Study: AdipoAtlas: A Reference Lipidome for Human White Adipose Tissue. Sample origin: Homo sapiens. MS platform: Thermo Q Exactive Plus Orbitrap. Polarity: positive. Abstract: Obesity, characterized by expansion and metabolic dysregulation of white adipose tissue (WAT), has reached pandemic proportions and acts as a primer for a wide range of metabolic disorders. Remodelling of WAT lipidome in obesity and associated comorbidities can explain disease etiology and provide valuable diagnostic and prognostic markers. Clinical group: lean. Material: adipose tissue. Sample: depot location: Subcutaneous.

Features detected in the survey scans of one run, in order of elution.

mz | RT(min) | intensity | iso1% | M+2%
158.027 | 4.24 | 2.5e7 | - | -
103.956 | 4.25 | 3.6e6 | - | -
955.569 | 4.27 | 6.7e6 | 61 | 20
939.595 | 4.27 | 3.2e6 | 52 | 20
934.640 | 4.27 | 4.4e6 | 61 | 22
146.980 | 4.33 | 7.2e6 | - | -
149.023 | 4.33 | 1.9e6 | - | -
226.952 | 4.34 | 2.0e6 | - | -
118.087 | 4.35 | 2.7e6 | - | -
100.076 | 4.36 | 4.2e6 | - | -
158.027 | 4.38 | 2.2e7 | 7 | 5
144.982 | 4.40 | 1.4e7 | - | -
141.000 | 4.40 | 7.3e6 | - | -
103.956 | 4.40 | 3.8e6 | - | -
214.084 | 4.40 | 2.0e6 | - | -
215.089 | 4.43 | 2.1e6 | - | -
226.952 | 4.46 | 2.2e6 | - | -
141.000 | 4.47 | 7.3e6 | - | -
338.342 | 4.49 | 4.1e7 | 25 | 3
360.324 | 4.49 | 4.2e6 | 19 | 3
376.298 | 4.49 | 2.3e6 | 23 | -
214.084 | 4.50 | 1.9e6 | - | -
144.982 | 4.52 | 1.4e7 | - | -
103.956 | 4.53 | 3.9e6 | - | -
146.980 | 4.55 | 7.2e6 | - | -
118.087 | 4.55 | 2.5e6 | - | -
214.084 | 4.58 | 2.3e6 | - | -
158.027 | 4.59 | 2.5e7 | 7 | 5
216.086 | 4.59 | 1.4e7 | - | -
141.000 | 4.59 | 7.6e6 | - | -
215.089 | 4.59 | 2.0e6 | - | -
226.952 | 4.63 | 2.0e6 | - | -
103.132 | 4.64 | 1.2e7 | - | -
141.001 | 4.67 | 6.9e6 | - | -
226.952 | 4.67 | 2.3e6 | - | -
103.132 | 4.69 | 1.1e7 | - | -
103.956 | 4.69 | 3.4e6 | - | -
214.084 | 4.74 | 2.0e6 | - | -
158.027 | 4.75 | 2.4e7 | 7 | -
103.956 | 4.75 | 3.6e6 | - | -
118.087 | 4.76 | 2.7e6 | - | -
144.982 | 4.77 | 1.4e7 | - | -
146.980 | 4.77 | 6.5e6 | - | -
215.089 | 4.78 | 2.1e6 | - | -
103.132 | 4.81 | 1.2e7 | - | -
158.027 | 4.84 | 2.4e7 | 6 | -
103.132 | 4.84 | 1.2e7 | - | -
141.000 | 4.84 | 7.2e6 | - | -
144.982 | 4.86 | 1.3e7 | 6 | -
103.956 | 4.88 | 3.7e6 | - | -
214.085 | 4.89 | 1.9e6 | - | -
158.027 | 4.91 | 2.2e7 | - | -
146.980 | 4.96 | 6.3e6 | - | -
118.087 | 4.96 | 2.8e6 | - | -
103.956 | 4.97 | 3.3e6 | - | -
214.084 | 4.99 | 2.3e6 | - | -
670.468 | 5.01 | 3.5e6 | 42 | 13
103.956 | 5.02 | 3.3e6 | - | -
141.000 | 5.03 | 7.4e6 | - | -
158.027 | 5.04 | 2.4e7 | 7 | -
214.084 | 5.04 | 2.0e6 | - | -
431.179 | 5.05 | 9.0e6 | 25 | 4
118.087 | 5.05 | 2.6e6 | - | -
141.000 | 5.06 | 7.3e6 | - | -
103.956 | 5.06 | 3.3e6 | - | -
226.952 | 5.06 | 2.5e6 | - | -
144.982 | 5.08 | 1.3e7 | - | -
100.076 | 5.10 | 4.3e6 | - | -
141.000 | 5.16 | 6.9e6 | - | -
103.132 | 5.17 | 1.2e7 | - | -
103.956 | 5.17 | 3.1e6 | - | -
214.084 | 5.18 | 2.3e6 | - | -
158.027 | 5.19 | 2.5e7 | 6 | -
118.087 | 5.20 | 3.0e6 | - | -
226.952 | 5.20 | 2.5e6 | - | -
144.982 | 5.23 | 1.3e7 | - | -
149.023 | 5.23 | 2.1e6 | - | -
103.132 | 5.23 | 1.3e7 | - | -
103.956 | 5.23 | 3.1e6 | - | -
141.000 | 5.26 | 7.6e6 | - | -
215.089 | 5.26 | 2.4e6 | - | -
103.956 | 5.29 | 3.2e6 | - | -
118.087 | 5.29 | 2.7e6 | - | -
144.982 | 5.31 | 1.3e7 | - | -
146.980 | 5.31 | 6.2e6 | - | -
103.956 | 5.32 | 3.2e6 | - | -
158.027 | 5.36 | 2.4e7 | - | -
199.189 | 5.36 | 2.1e6 | - | -
215.089 | 5.36 | 2.1e6 | - | -
146.980 | 5.37 | 5.6e6 | - | -
226.952 | 5.37 | 2.4e6 | - | -
118.087 | 5.38 | 2.5e6 | - | -
144.982 | 5.39 | 1.2e7 | - | -
103.132 | 5.40 | 1.2e7 | - | -
146.980 | 5.41 | 5.7e6 | - | -
118.087 | 5.42 | 2.5e6 | - | -
103.956 | 5.42 | 3.1e6 | - | -
214.085 | 5.42 | 2.1e6 | - | -
158.027 | 5.46 | 2.4e7 | - | -
118.087 | 5.48 | 2.7e6 | - | -
